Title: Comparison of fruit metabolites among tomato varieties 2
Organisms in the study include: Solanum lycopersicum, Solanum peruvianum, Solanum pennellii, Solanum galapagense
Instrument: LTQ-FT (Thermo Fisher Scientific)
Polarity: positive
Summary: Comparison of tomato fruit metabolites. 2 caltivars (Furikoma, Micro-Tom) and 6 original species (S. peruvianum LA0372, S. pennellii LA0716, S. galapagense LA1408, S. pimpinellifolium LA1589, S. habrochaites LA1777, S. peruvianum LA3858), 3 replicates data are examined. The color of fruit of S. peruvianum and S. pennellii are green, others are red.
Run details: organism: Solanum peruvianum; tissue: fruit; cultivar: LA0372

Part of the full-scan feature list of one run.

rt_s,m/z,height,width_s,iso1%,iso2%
3131,612.291,5.6e3,22,-,-
3133,1126.691,1.3e4,126,-,-
3133,611.278,9.7e3,51,-,-
3135,307.996,6.6e3,13,-,-
3135,609.241,5.8e3,16,-,-
3138,309.998,2.8e4,7,-,-
3140,609.299,1.5e4,73,-,-
3140,378.020,5.4e3,20,-,-
3142,611.288,5.2e4,233,-,-
3142,468.421,2.2e4,14,-,-
3142,370.772,1.9e4,13,-,-
3142,246.659,1.9e4,16,-,-
3142,1123.716,1.1e4,53,-,-
3142,811.401,1.0e4,27,-,-
3142,609.309,8.8e3,20,-,-
3144,609.291,4.9e4,139,-,-
3144,600.419,2.4e4,16,-,-
3144,609.241,9.6e3,29,-,-
3146,515.398,1.2e4,7,-,-
3151,610.303,6.8e3,68,-,-
3153,1253.535,1.9e4,45,-,-
3153,379.034,1.5e4,59,-,-
3153,415.198,1.1e4,14,-,-
3153,1101.659,8.3e3,42,-,-
3155,818.914,1.3e4,41,-,-
3156,782.551,5.7e3,22,-,-
3158,1124.645,2.5e4,170,-,-
3158,1254.538,1.5e4,73,-,-
3158,1103.703,1.1e4,11,-,-
3158,380.036,1.0e4,11,-,-
3158,235.176,8.9e3,31,-,-
3160,425.378,1.4e4,21,-,-
3162,617.421,1.5e4,16,-,-
3162,470.358,1.2e4,136,-,-
3162,1139.615,1.1e4,50,-,-
3162,540.604,8.0e3,45,97,-
3165,599.410,1.8e4,25,-,-
3167,381.036,2.3e4,32,-,-
3167,443.388,1.1e4,21,-,-
3167,810.378,1.1e4,29,-,-
3167,460.415,8.3e3,12,-,-
3169,1125.688,5.0e4,207,-,-
3169,143.060,8.0e3,28,-,-
3169,756.555,7.4e3,16,-,-
3173,308.001,3.0e4,115,-,-
3173,818.414,1.1e4,72,-,-
3173,378.020,5.2e3,18,-,-
3174,380.041,6.2e3,18,-,-
3176,553.597,1.7e4,34,-,-
3176,382.029,1.6e4,48,-,-
3178,236.178,6.7e3,32,-,-
3180,1123.641,3.6e4,181,-,-
3181,297.290,1.0e4,12,-,-
3181,1124.718,7.5e3,37,-,-
3181,380.041,6.5e3,25,-,-
3181,376.023,4.7e3,25,-,-
3187,611.277,5.6e3,23,-,-
3189,609.242,7.7e3,39,-,-
3189,235.186,4.2e3,14,-,-
3192,381.036,2.2e4,9,-,-
3192,307.996,4.7e3,14,-,-
3192,309.995,3.6e3,11,-,-
3196,1103.704,7.3e3,22,-,-
3198,1140.617,6.5e3,111,-,-
3198,610.214,5.9e3,11,-,-
3198,309.004,5.8e3,16,-,-
3199,311.995,8.4e3,54,-,-
3199,811.400,8.2e3,27,-,-
3199,359.749,7.9e3,14,-,-
3199,439.357,5.6e3,13,-,-
3203,376.261,4.3e3,11,-,-
3205,469.347,7.0e3,56,-,-
3206,271.188,8.2e3,20,-,-
3208,309.998,2.4e4,40,-,-
3208,380.037,9.2e3,41,-,-
3208,756.557,7.1e3,11,-,-
3212,716.568,1.3e4,18,-,-
3212,553.597,1.2e4,62,-,-
3212,415.198,1.0e4,32,-,-
3214,249.206,8.1e3,32,-,-
3216,810.381,1.1e4,68,-,-
3217,539.623,1.0e4,20,-,-
3219,415.449,1.2e4,14,-,-
3219,1123.538,5.8e3,13,-,-
3221,381.036,2.4e4,51,-,-
3223,382.030,1.6e4,32,-,-
3223,266.233,8.0e3,11,-,-
3226,282.279,2.2e4,14,-,-
3226,540.604,7.9e3,25,-,-
3228,783.573,9.0e3,11,-,-
3230,380.037,5.0e3,16,-,-
3230,307.997,3.8e3,18,-,-
3232,610.297,7.8e3,20,-,-
3232,612.210,4.9e3,20,-,-
3232,236.178,4.9e3,22,-,-
3234,810.883,7.7e3,47,-,-
3234,1103.705,5.9e3,34,-,-
3234,379.030,4.5e3,20,-,-
3235,625.277,6.1e3,18,-,-
3237,516.405,1.2e4,16,-,-
